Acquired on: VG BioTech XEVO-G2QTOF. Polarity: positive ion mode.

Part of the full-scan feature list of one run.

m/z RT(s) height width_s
149.928 551 1.5e2 2
532.352 551 1.1e2 2
261.221 551 2.2e2 3
200.202 551 2.2e2 2
156.993 551 1.9e2 1
335.259 551 1.7e2 3
223.991 551 1.6e2 2
112.513 551 1.1e2 2
251.138 552 3.5e2 1
113.016 552 4.0e2 9
553.268 552 2.7e2 4
279.231 552 2.0e2 1
153.127 552 1.3e2 8
101.072 552 1.2e2 5
286.124 552 2.1e2 4
171.148 552 1.5e2 2
148.059 553 2.2e2 1
160.096 553 1.8e2 2
140.994 553 1.7e2 6
94.047 553 1.2e2 4
156.988 553 1.1e2 1
186.980 553 3.2e2 2
355.102 553 2.3e2 4
128.104 553 1.3e2 2
227.201 554 1.5e2 3
143.959 554 1.2e2 4
251.141 554 3.4e2 6
224.161 554 1.9e2 3
648.225 554 1.4e2 3
141.983 554 1.7e2 4
153.130 554 1.2e2 3
130.049 556 2.6e2 4
91.504 556 2.8e2 5
110.020 556 2.6e2 5
478.290 556 1.3e2 6
139.987 556 4.4e2 11
449.109 556 2.9e2 3
156.993 556 1.4e2 5
297.246 557 1.2e2 3
94.044 557 1.8e2 2
241.214 557 1.3e2 5
113.019 557 2.3e2 3
279.237 557 1.8e2 2
195.991 557 1.3e2 4
255.232 557 1.9e2 2
147.076 557 1.4e2 2
140.999 557 1.3e2 1
478.302 557 1.1e2 2
449.102 558 2.2e2 3
142.122 558 4.2e2 12
520.351 558 3.1e2 1
186.983 558 2.9e2 3
91.506 558 1.9e2 1
147.930 558 1.2e2 2
158.960 558 2.7e2 4
151.033 558 1.4e2 2
284.910 559 1.4e2 3
520.341 559 3.8e2 4
102.033 559 1.5e2 1
90.509 559 4.3e2 1
186.979 559 2.5e2 2
190.958 559 1.4e2 1
281.247 560 2.5e2 5
111.518 560 3.2e2 2
297.241 560 1.9e2 1
326.378 560 1.7e2 2
171.152 560 1.2e2 2
163.039 560 4.5e2 4
114.015 560 1.2e2 2
94.048 560 1.1e2 2
90.503 561 3.1e2 1
251.137 561 2.7e2 2
148.059 561 1.6e2 8
132.532 561 1.4e2 3
283.229 561 1.3e2 2
353.211 561 1.1e2 1
355.097 561 1.8e2 2
297.235 561 1.3e2 4
188.956 562 1.8e2 1
648.219 562 1.7e2 4
149.932 562 1.6e2 3
160.097 562 1.2e2 3
142.124 562 3.9e2 1
128.105 562 1.7e2 2
224.167 562 2.1e2 3
139.988 562 4.5e2 2
355.102 562 1.4e2 1
279.229 562 2.1e2 3
281.245 563 2.0e2 2
225.183 563 1.1e2 1
91.502 563 3.1e2 4
251.137 563 2.6e2 4
326.374 563 1.6e2 2
169.973 563 1.4e2 1
112.522 563 1.9e2 2
91.005 563 1.7e2 2
171.147 564 1.6e2 4
158.965 564 1.1e2 3
623.261 564 3.1e2 4
623.238 564 2.5e2 4
190.954 564 2.1e2 4
622.238 564 1.1e2 3
224.164 564 2.0e2 9
182.963 564 1.2e2 2
94.044 566 2.9e2 3
140.995 566 1.7e2 4
147.077 566 1.3e2 3
149.929 566 1.1e2 4
176.092 566 1.6e2 2
235.170 566 1.1e2 3
141.955 567 1.2e2 2
113.018 567 3.1e2 7
213.183 567 1.2e2 2
130.049 567 3.3e2 4
113.016 567 2.8e2 9
297.244 567 1.2e2 5
112.518 567 3.6e2 6
110.019 567 2.0e2 4
281.247 567 1.7e2 2
188.960 567 1.5e2 4
223.986 568 2.8e2 1
131.534 568 2.6e2 10
128.107 568 2.6e2 1
147.931 568 1.6e2 2
156.987 568 1.5e2 3
141.980 568 1.8e2 4
142.122 568 3.6e2 9
186.980 568 3.3e2 2
449.104 568 3.0e2 7
255.234 568 2.9e2 2
158.985 568 1.3e2 1
148.060 569 1.2e2 1
151.040 569 1.1e2 2
186.975 569 1.9e2 1
160.100 569 1.2e2 2
251.137 569 3.5e2 2
90.509 569 3.4e2 2
163.042 569 2.6e2 2
281.243 569 1.8e2 4
141.984 569 2.2e2 1
284.911 569 1.4e2 1
143.958 569 1.5e2 2
114.015 570 1.3e2 2
176.093 570 1.8e2 3
127.038 570 1.2e2 1
297.238 570 1.1e2 1
90.509 570 3.7e2 1
182.959 570 1.3e2 1
91.504 571 2.3e2 5
130.045 571 1.5e2 3
156.992 571 1.6e2 4
223.990 572 3.1e2 2
112.520 572 2.9e2 3
140.994 572 2.4e2 3
190.958 572 1.2e2 7
101.073 572 1.1e2 2
283.260 572 1.2e2 3
279.230 572 5.0e2 2
449.117 573 1.9e2 2
91.501 573 2.1e2 1
147.075 573 1.6e2 1
251.144 574 2.6e2 4
94.045 574 2.2e2 1
110.018 574 1.8e2 8
224.170 574 1.5e2 4
265.161 574 1.4e2 2
186.982 574 3.5e2 5
188.960 574 1.8e2 5
284.913 574 1.6e2 2
182.964 574 1.3e2 3
281.242 574 2.1e2 3
148.057 574 1.2e2 4
131.534 574 2.3e2 6
188.953 575 1.3e2 5
223.989 576 2.2e2 5
186.978 576 2.1e2 4
190.962 577 1.1e2 3
90.506 577 4.7e2 3
141.981 577 1.9e2 1
648.216 577 1.2e2 5
283.263 577 1.2e2 1
99.081 577 1.1e2 1
449.109 577 2.7e2 5
94.044 577 2.7e2 2
128.106 577 1.6e2 6
149.933 577 1.3e2 5
381.084 577 1.1e2 3
91.505 578 1.2e2 2
139.987 578 4.3e2 8
354.412 578 2.5e2 2
224.161 578 1.3e2 2
223.996 578 1.2e2 2
148.061 579 1.6e2 5
190.955 579 1.4e2 2
91.501 579 2.8e2 2
200.126 579 1.2e2 2
165.982 580 1.3e2 3
90.509 580 3.5e2 1
255.230 580 3.2e2 4
295.229 580 1.2e2 1
